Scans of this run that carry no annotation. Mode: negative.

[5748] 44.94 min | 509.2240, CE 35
491.275   19; 463.276   100; 441.306   4; 347.261   20; 341.315   2; 329.335   10

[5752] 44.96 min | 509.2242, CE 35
491.183   23; 463.239   100; 449.273   3; 347.291   21; 329.352   8

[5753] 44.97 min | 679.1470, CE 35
661.326   58; 660.184   14; 651.437   4; 647.211   10; 646.482   5; 637.376   5; 634.940   39; 633.424   6; 622.890   4; 618.439   4; 617.387   7; 605.360   6; 603.324   7; 593.684   4; 583.306   3; 563.319   100; 558.644   7; 550.730   4; 548.121   2; 546.983   15; 528.155   7; 521.224   6; 517.345   4; 515.419   8; 513.915   3; 512.993   3; 509.157   3; 503.187   36; 498.924   5; 481.430   4; 475.287   5; 459.472   3; 431.011   3; 396.901   4; 387.434   4; 299.220   23

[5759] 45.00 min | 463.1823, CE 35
445.198   18; 416.175   3; 403.189   11; 355.306   7; 343.133   2; 342.041   3; 340.977   2; 337.240   41; 331.206   39; 301.052   100; 300.313   33; 293.189   16; 277.178   2; 251.016   3; 235.089   57; 233.062   4; 220.801   6; 217.025   4; 193.045   98; 191.049   14; 178.908   4; 175.011   13; 173.051   6; 163.137   3; 156.934   5; 149.019   20; 130.999   3

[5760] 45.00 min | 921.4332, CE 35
903.303   43; 877.174   56; 873.334   23; 859.505   13; 833.251   16; 832.335   10; 789.579   15; 771.354   12; 765.756   6; 759.746   20; 757.201   4; 745.444   100; 741.318   11; 724.136   11; 721.248   23; 693.291   14; 661.615   6; 647.678   4; 615.232   9; 613.567   15; 601.194   5; 583.278   29; 535.363   9; 521.322   6; 518.880   10; 487.511   7; 469.085   11; 452.034   7; 431.190   13; 403.221   16; 387.456   7; 357.385   4; 341.130   9; 339.226   5; 337.247   8; 333.054   4

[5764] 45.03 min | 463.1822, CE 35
445.224   18; 416.430   4; 403.255   6; 355.145   5; 345.263   3; 342.171   3; 337.084   40; 331.201   46; 301.043   67; 300.049   14; 293.038   9; 283.115   3; 275.101   2; 235.000   55; 233.122   8; 220.916   3; 215.058   2; 193.088   100; 191.060   9; 175.064   16; 173.132   8; 160.949   11; 156.983   7; 149.152   14; 130.901   2

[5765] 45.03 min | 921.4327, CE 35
903.434   100; 889.616   7; 876.960   12; 831.337   31; 815.664   7; 797.378   10; 783.697   6; 775.440   8; 772.816   12; 759.272   55; 753.640   20; 745.375   39; 743.361   8; 727.189   6; 669.861   36; 663.512   12; 627.265   11; 613.022   7; 601.669   22; 583.705   52; 563.363   19; 545.377   6; 507.246   15; 503.511   24; 486.929   14; 417.206   18; 387.211   30; 385.895   9; 375.185   17; 373.171   33

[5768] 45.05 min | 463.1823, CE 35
445.249   17; 417.200   2; 416.399   4; 403.245   13; 355.201   2; 345.185   2; 342.384   3; 337.190   28; 331.211   27; 301.067   41; 300.357   15; 293.181   11; 235.126   53; 233.241   3; 193.074   100; 191.033   9; 175.049   21; 173.094   8; 160.965   5; 157.085   3; 148.878   17

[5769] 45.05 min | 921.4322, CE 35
903.467   32; 877.373   73; 869.316   31; 867.679   60; 861.362   13; 858.418   17; 835.562   36; 827.215   40; 785.476   13; 777.464   14; 761.891   13; 745.423   100; 731.441   10; 727.279   75; 711.329   16; 667.221   18; 663.488   46; 647.416   14; 629.154   13; 589.594   14; 569.360   51; 507.490   11; 503.372   98; 489.328   13; 461.387   17; 437.193   14; 427.103   22; 417.354   17; 384.808   56

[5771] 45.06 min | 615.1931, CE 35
597.235   15; 596.616   3; 571.253   51; 553.188   56; 541.223   100; 417.230   16; 399.109   27; 373.236   10; 285.201   4

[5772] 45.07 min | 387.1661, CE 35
327.086   6; 225.095   100; 181.088   64

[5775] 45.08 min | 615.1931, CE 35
597.191   14; 596.206   3; 571.267   47; 553.213   50; 541.194   100; 417.236   12; 399.179   25; 373.249   9; 285.065   3

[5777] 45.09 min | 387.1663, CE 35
345.368   2; 327.017   3; 225.183   100; 181.158   53

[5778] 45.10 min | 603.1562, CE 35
585.104   19; 559.283   83; 557.153   25; 527.302   4; 471.237   4; 447.239   82; 429.151   100; 417.186   11; 403.073   27; 399.193   10; 315.139   11; 297.088   2; 271.161   3; 173.161   8

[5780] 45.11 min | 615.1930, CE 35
597.273   12; 571.190   48; 553.317   52; 541.200   100; 417.228   15; 399.179   25; 373.229   10; 285.103   4

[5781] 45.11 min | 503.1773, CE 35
457.146   15; 371.289   100; 209.165   3; 160.992   6

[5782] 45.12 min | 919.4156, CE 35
901.399   69; 899.628   7; 889.131   18; 875.242   39; 859.286   26; 858.234   18; 857.445   9; 839.437   11; 829.309   5; 815.283   10; 801.563   6; 783.035   7; 770.976   15; 765.290   9; 761.325   9; 757.491   9; 743.583   100; 742.836   47; 741.260   24; 711.691   5; 709.250   21; 697.438   9; 695.191   7; 667.345   6; 655.235   6; 625.139   17; 599.348   5; 565.354   8; 479.541   7; 467.239   18; 321.333   10

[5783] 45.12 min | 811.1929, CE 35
793.346   3; 768.212   100; 767.304   8; 731.239   3; 636.317   2; 635.359   6

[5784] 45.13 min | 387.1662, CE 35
345.193   4; 327.056   4; 225.042   100; 183.155   2; 181.118   55

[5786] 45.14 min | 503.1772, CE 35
457.095   13; 371.253   100; 160.913   6

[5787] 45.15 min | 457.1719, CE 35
439.186   2; 413.185   2; 293.003   100; 233.093   34; 190.989   10; 161.046   2; 148.875   4

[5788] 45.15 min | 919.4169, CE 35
901.280   100; 883.348   4; 875.445   58; 873.392   4; 859.640   8; 833.640   4; 797.998   5; 783.640   22; 771.240   11; 768.489   3; 757.156   12; 755.241   69; 745.425   10; 743.891   8; 743.261   65; 742.577   11; 679.261   11; 636.429   11; 631.073   7; 591.025   10; 581.481   4; 574.224   9; 486.828   5; 461.185   3; 439.857   4; 403.252   3; 331.063   8

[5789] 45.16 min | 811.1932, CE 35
768.243   100; 767.474   13; 731.473   2; 635.307   3

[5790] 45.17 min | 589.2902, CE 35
573.336   2; 571.294   100; 555.418   6; 469.266   2

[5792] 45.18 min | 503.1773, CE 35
457.200   20; 371.313   100; 293.158   3; 233.067   2; 209.223   2; 161.002   7

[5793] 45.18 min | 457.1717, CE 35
413.045   2; 293.092   100; 233.080   30; 191.168   7; 148.837   4

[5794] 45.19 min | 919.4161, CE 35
901.285   73; 887.390   16; 875.368   58; 874.372   4; 871.293   8; 867.268   9; 859.298   31; 857.583   10; 833.459   12; 821.173   5; 815.387   17; 803.021   8; 801.024   5; 799.279   4; 781.268   4; 765.117   5; 761.371   21; 757.279   8; 746.357   7; 743.473   100; 700.355   5; 691.267   11; 687.401   11; 661.475   23; 647.380   9; 643.476   3; 625.443   7; 612.980   4; 611.301   9; 586.202   7; 565.145   6; 557.301   16; 553.356   6; 536.283   4; 461.150   14; 457.015   5

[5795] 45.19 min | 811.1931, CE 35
768.129   100; 731.524   3; 635.285   5

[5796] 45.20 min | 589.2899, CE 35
573.326   3; 571.265   100; 555.260   7; 469.366   2

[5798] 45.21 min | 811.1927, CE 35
767.167   100

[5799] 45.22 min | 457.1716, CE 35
439.322   5; 413.246   6; 293.105   100; 253.205   2; 233.078   24; 191.030   9; 161.093   2; 148.955   5

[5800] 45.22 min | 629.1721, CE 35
611.218   100; 610.195   47; 585.216   97; 573.193   53; 569.339   32; 553.337   13; 543.394   40; 540.980   36; 531.449   50; 529.375   23; 527.167   14; 525.471   11; 523.159   28; 495.341   44; 491.435   12; 480.809   11; 472.359   20; 465.204   50; 453.162   78; 447.260   29; 435.198   18; 433.298   20; 423.292   11; 419.420   16; 417.141   47; 398.990   17; 393.477   43; 373.429   34; 359.068   22; 341.209   19; 333.008   14; 325.100   23; 315.353   24; 285.234   14; 269.211   15; 222.962   17

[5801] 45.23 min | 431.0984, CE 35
311.079   3; 269.056   100

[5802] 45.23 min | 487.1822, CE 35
469.351   100; 467.882   2; 453.440   5; 451.158   8; 445.266   3; 443.171   8; 441.379   2; 427.090   80; 425.392   14; 407.257   7; 401.005   5; 399.213   3; 369.180   12; 355.169   4; 337.224   7; 325.328   4; 307.188   2; 243.131   2; 235.070   4; 233.078   2; 200.950   4; 193.006   7; 191.203   3; 175.025   34; 173.030   9; 156.932   16

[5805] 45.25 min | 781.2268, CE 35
737.244   100; 736.598   26; 533.170   3; 331.122   3

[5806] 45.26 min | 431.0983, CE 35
311.134   3; 269.077   100

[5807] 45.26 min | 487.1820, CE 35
469.262   100; 468.160   10; 455.294   2; 451.192   11; 443.355   5; 442.446   4; 441.215   6; 427.192   53; 425.229   13; 407.290   8; 401.177   4; 369.265   14; 350.913   2; 325.215   5; 311.040   3; 235.064   3; 201.097   2; 193.044   9; 191.063   4; 179.012   3; 175.005   26; 172.948   11; 157.030   10

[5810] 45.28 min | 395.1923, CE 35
293.155   2; 263.164   100; 233.093   3; 160.954   9

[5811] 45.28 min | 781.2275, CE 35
737.206   100; 736.546   20; 533.218   2; 331.021   3

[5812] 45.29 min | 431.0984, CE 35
311.114   3; 269.063   100

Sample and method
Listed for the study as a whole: Petroselinum crispum, blank sample
Acquired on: LTQ-FT (Thermo Fisher Scientific)
Sample: cultivar: Paramount; organism: Petroselinum crispum; tissue: shoot; treatment: greenhouse grown, 15N labeled
Dataset: LC-MS analysis of parsley
